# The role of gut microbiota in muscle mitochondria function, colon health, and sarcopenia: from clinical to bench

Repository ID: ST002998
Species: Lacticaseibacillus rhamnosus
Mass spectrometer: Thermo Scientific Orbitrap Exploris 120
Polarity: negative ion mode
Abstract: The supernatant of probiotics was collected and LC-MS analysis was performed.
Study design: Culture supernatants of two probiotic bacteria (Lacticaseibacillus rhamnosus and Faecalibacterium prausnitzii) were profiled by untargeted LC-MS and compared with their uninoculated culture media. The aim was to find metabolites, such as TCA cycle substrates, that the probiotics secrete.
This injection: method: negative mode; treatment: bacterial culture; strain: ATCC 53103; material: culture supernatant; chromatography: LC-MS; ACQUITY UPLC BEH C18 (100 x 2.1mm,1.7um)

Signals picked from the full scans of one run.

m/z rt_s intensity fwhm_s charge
159.0 5 2.6e4 9 -
295.1 5 1.1e4 6 -
327.2 6 9.0e4 7 -
239.1 6 6.1e4 7 -
105.0 6 5.1e4 9 -
313.1 6 2.8e4 6 1
151.0 6 2.4e4 5 -
226.1 6 2.2e4 5 -
200.1 6 1.5e4 7 -
255.2 7 6.0e5 6 1
283.3 7 3.6e5 9 -
126.0 7 4.1e4 6 -
270.2 8 8.5e3 9 -
235.2 8 1.1e4 6 -
237.1 8 8.7e3 6 -
118.0 9 4.0e4 5 -
151.0 9 2.2e4 4 -
78.0 9 1.7e4 5 -
375.9 10 8.5e3 6 -
260.1 10 6.5e3 6 -
287.0 11 3.9e4 5 -
328.2 11 2.5e4 10 -
299.3 11 1.7e4 4 -
212.1 11 7.6e4 6 -
241.2 11 3.0e4 5 -
313.1 11 2.7e4 3 -
81.0 11 1.7e4 10 -
257.2 11 1.5e4 4 -
281.2 12 7.4e4 4 -
297.2 12 3.9e4 4 -
309.1 15 1.5e6 4 -
447.2 15 1.3e6 3 -
275.1 15 1.1e6 5 -
377.1 15 1.0e6 3 -
157.1 17 6.5e5 3 -
177.1 18 1.2e6 2 -
202.0 18 1.0e6 3 -
341.0 18 3.7e5 2 -
261.1 19 6.2e5 3 -
207.1 19 2.0e5 4 -
248.1 19 1.5e6 2 -
276.1 19 1.2e6 2 -
251.0 19 9.9e5 4 -
235.0 19 9.0e5 4 1
229.1 19 5.8e5 3 -
429.0 19 3.5e5 3 -
107.1 19 2.8e5 3 -
96.0 19 2.2e5 8 -
166.1 20 1.2e6 3 -
171.1 20 9.9e5 3 -
269.2 20 9.2e5 3 -
953.6 20 7.7e5 3 1
1041.7 20 6.9e5 2 -
167.0 20 6.5e5 5 -
178.1 20 6.3e5 3 -
909.6 20 6.3e5 3 1
997.6 20 6.2e5 2 -
234.1 20 6.1e5 4 -
170.1 20 5.7e5 3 -
311.2 20 5.6e5 3 -
307.2 20 5.6e5 3 -
1085.7 20 5.1e5 4 -
340.1 20 4.6e5 3 -
366.2 20 4.2e5 2 -
138.0 20 3.3e5 4 -
173.1 20 3.2e5 3 -
363.3 20 3.2e5 6 -
869.6 20 2.7e5 2 -
208.1 20 2.6e5 3 -
341.3 20 2.3e5 3 -
200.1 21 1.2e6 5 -
196.0 21 6.7e5 5 -
210.0 21 5.0e5 3 -
362.1 21 2.6e5 3 -
98.0 21 9.1e5 9 -
285.1 21 6.9e5 5 -
319.1 21 3.9e5 3 -
689.4 23 1.5e6 3 1
777.4 23 1.0e6 4 1
141.0 23 8.3e5 5 -
149.0 23 6.0e5 4 -
865.5 23 4.9e5 6 1
716.4 23 3.8e5 4 1
804.4 23 3.5e5 3 1
737.4 23 3.4e5 3 -
584.3 23 1.8e5 3 -
173.0 23 1.7e5 3 -
541.3 23 1.4e5 3 -
733.4 23 1.4e6 4 1
645.3 23 1.3e6 3 -
601.3 23 1.0e6 4 1
821.4 23 9.0e5 4 1
557.3 23 6.3e5 4 -
649.4 23 5.6e5 3 -
252.0 23 4.9e5 3 -
672.3 23 4.8e5 3 -
693.4 23 4.3e5 3 -
760.4 23 3.7e5 4 -
781.4 23 2.1e5 4 -
848.5 23 1.8e5 7 -
